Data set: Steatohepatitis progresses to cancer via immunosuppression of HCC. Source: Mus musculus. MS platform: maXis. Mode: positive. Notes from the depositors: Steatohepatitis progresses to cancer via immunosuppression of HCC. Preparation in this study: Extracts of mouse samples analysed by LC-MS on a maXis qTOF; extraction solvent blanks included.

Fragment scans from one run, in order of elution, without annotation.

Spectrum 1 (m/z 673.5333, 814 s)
673.538[1.00]
671.522[0.96]
670.874[0.02]
670.504[0.09]
670.418[0.04]
641.243[0.02]
633.493[0.02]
606.686[0.04]
605.483[0.02]
604.528[0.03]
590.510[0.03]
516.329[0.02]
347.262[0.04]
311.186[0.04]
307.265[0.06]
304.161[0.03]
297.111[0.04]
270.147[0.02]
258.113[0.03]
246.125[0.03]
187.126[0.02]
187.046[0.02]
159.043[0.03]
135.128[0.03]
130.099[0.03]
123.113[0.03]
121.107[0.03]
82.074[0.03]

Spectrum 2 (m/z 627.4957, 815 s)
627.497[1.00]
625.481[0.59]
625.407[0.12]
624.495[0.05]
624.456[0.04]
613.517[0.16]
611.494[0.04]
608.744[0.05]
590.520[0.05]
589.510[0.06]
563.383[0.03]
555.507[0.03]
533.415[0.03]
438.791[0.03]
408.108[0.04]
330.264[0.03]
324.200[0.15]
320.244[0.05]
307.270[0.05]
289.209[0.03]
267.126[0.07]
267.096[0.04]
212.920[0.05]
194.133[0.04]
187.153[0.03]
173.129[0.05]
152.077[0.04]
97.102[0.04]

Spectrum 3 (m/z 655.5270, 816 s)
655.525[1.00]
653.511[0.83]
653.426[0.03]
653.337[0.01]
652.653[0.01]
652.501[0.05]
652.451[0.01]
652.376[0.01]
652.204[0.02]
651.922[0.01]
651.695[0.03]
651.495[0.02]
620.529[0.01]
619.537[0.01]
350.215[0.01]
348.261[0.04]
347.240[0.01]
346.245[0.02]
345.236[0.02]
330.245[0.02]
307.271[0.01]
277.182[0.01]
275.164[0.02]
261.218[0.01]
234.161[0.01]
233.154[0.01]
136.088[0.01]
123.043[0.01]

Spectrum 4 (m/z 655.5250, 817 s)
655.526[1.00]
653.510[0.54]
653.237[0.01]
652.503[0.06]
652.184[0.02]
651.946[0.01]
651.690[0.01]
620.533[0.01]
617.559[0.01]
419.349[0.01]
378.016[0.01]
371.036[0.01]
348.258[0.03]
347.251[0.01]
346.244[0.02]
344.242[0.01]
331.267[0.01]
330.258[0.01]
303.187[0.01]
277.177[0.01]
263.165[0.02]
249.143[0.01]
247.169[0.02]
237.138[0.01]
234.163[0.01]
233.164[0.01]
191.145[0.01]
179.130[0.01]

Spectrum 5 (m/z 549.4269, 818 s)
549.423[0.43]
547.521[0.07]
547.378[0.12]
530.520[0.04]
529.499[0.03]
511.281[0.09]
493.369[0.24]
493.322[0.07]
437.314[0.03]
381.248[0.04]
332.274[0.08]
331.256[0.15]
330.251[1.00]
329.247[0.56]
329.204[0.07]
328.204[0.04]
260.177[0.06]
259.186[0.03]
251.256[0.04]
250.248[0.06]
243.140[0.04]
242.168[0.11]
241.155[0.08]
167.094[0.04]
142.938[0.06]
109.065[0.04]
97.100[0.04]
95.086[0.03]

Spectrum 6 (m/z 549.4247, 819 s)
549.429[0.20]
547.501[0.05]
547.395[0.06]
546.524[0.04]
546.492[0.07]
546.385[0.06]
533.523[0.04]
494.358[0.09]
493.358[0.26]
430.370[0.08]
332.259[0.06]
331.259[0.45]
331.214[0.07]
330.652[0.06]
330.253[1.00]
330.211[0.10]
329.245[0.66]
329.182[0.04]
299.193[0.05]
287.206[0.04]
275.276[0.05]
273.183[0.06]
261.174[0.04]
242.163[0.36]
229.190[0.05]
199.127[0.05]
160.949[0.04]
85.104[0.04]

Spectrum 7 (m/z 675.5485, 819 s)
675.551[1.00]
673.535[0.64]
673.398[0.04]
672.534[0.34]
671.524[0.06]
587.466[0.03]
566.467[0.03]
551.472[0.03]
535.414[0.03]
498.226[0.03]
425.302[0.02]
403.204[0.02]
364.273[0.04]
363.282[0.02]
353.292[0.06]
315.163[0.03]
297.164[0.03]
294.698[0.03]
278.146[0.03]
267.176[0.04]
227.099[0.03]
193.126[0.04]
175.150[0.02]
150.140[0.03]
141.125[0.02]
119.082[0.02]
101.068[0.05]
93.070[0.02]

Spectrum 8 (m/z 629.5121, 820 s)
629.512[1.00]
627.493[0.50]
627.416[0.06]
626.550[0.05]
626.489[0.09]
615.928[0.04]
615.523[0.06]
614.570[0.04]
614.511[0.03]
613.515[0.07]
560.505[0.04]
516.983[0.03]
468.256[0.04]
433.357[0.05]
426.678[0.03]
341.898[0.03]
333.273[0.03]
325.205[0.06]
324.201[0.16]
310.239[0.04]
307.260[0.05]
267.136[0.10]
239.916[0.04]
223.129[0.03]
213.088[0.03]
209.130[0.03]
158.032[0.03]
87.043[0.05]

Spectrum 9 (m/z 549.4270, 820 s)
549.427[0.39]
547.409[0.03]
547.358[0.03]
546.490[0.03]
529.501[0.05]
528.496[0.03]
524.944[0.03]
511.283[0.06]
495.375[0.04]
494.359[0.07]
493.370[0.16]
429.381[0.03]
409.495[0.03]
383.979[0.03]
332.263[0.04]
331.258[0.33]
330.253[1.00]
329.244[0.52]
273.184[0.04]
270.988[0.03]
260.179[0.07]
243.170[0.06]
242.164[0.38]
240.974[0.02]
191.109[0.03]
181.115[0.02]
142.943[0.03]
93.071[0.03]

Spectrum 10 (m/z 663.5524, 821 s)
663.545[0.27]
661.935[0.04]
661.535[0.90]
661.440[0.07]
660.526[1.00]
659.521[0.15]
658.806[0.03]
647.547[0.04]
646.553[0.10]
645.539[0.07]
571.502[0.16]
555.491[0.04]
553.532[0.03]
553.496[0.04]
543.512[0.06]
526.475[0.04]
525.466[0.14]
511.610[0.03]
477.420[0.03]
423.389[0.04]
367.333[0.03]
307.261[0.10]
231.205[0.04]
175.145[0.04]
159.118[0.03]
133.101[0.03]
121.103[0.03]
83.088[0.03]

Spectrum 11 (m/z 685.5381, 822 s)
685.536[1.00]
683.524[0.10]
683.457[0.01]
682.538[0.01]
632.473[0.01]
631.459[0.01]
611.510[0.01]
586.461[0.01]
585.456[0.01]
585.441[0.01]
546.415[0.01]
545.427[0.01]
485.387[0.01]
447.401[0.01]
445.363[0.01]
405.305[0.01]
403.283[0.01]
376.246[0.01]
264.165[0.01]
263.164[0.03]
223.124[0.01]
198.067[0.01]
137.095[0.01]

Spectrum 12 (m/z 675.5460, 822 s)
675.551[1.00]
673.596[0.04]
673.535[0.35]
673.478[0.07]
672.522[0.28]
671.544[0.04]
671.507[0.03]
653.439[0.03]
648.449[0.02]
631.455[0.02]
615.496[0.02]
614.568[0.03]
580.084[0.03]
558.261[0.03]
519.387[0.02]
511.000[0.03]
458.303[0.02]
385.322[0.03]
370.310[0.02]
363.251[0.04]
362.908[0.03]
349.308[0.02]
275.166[0.02]
235.118[0.03]
223.139[0.02]
171.084[0.02]
117.087[0.03]
81.028[0.02]
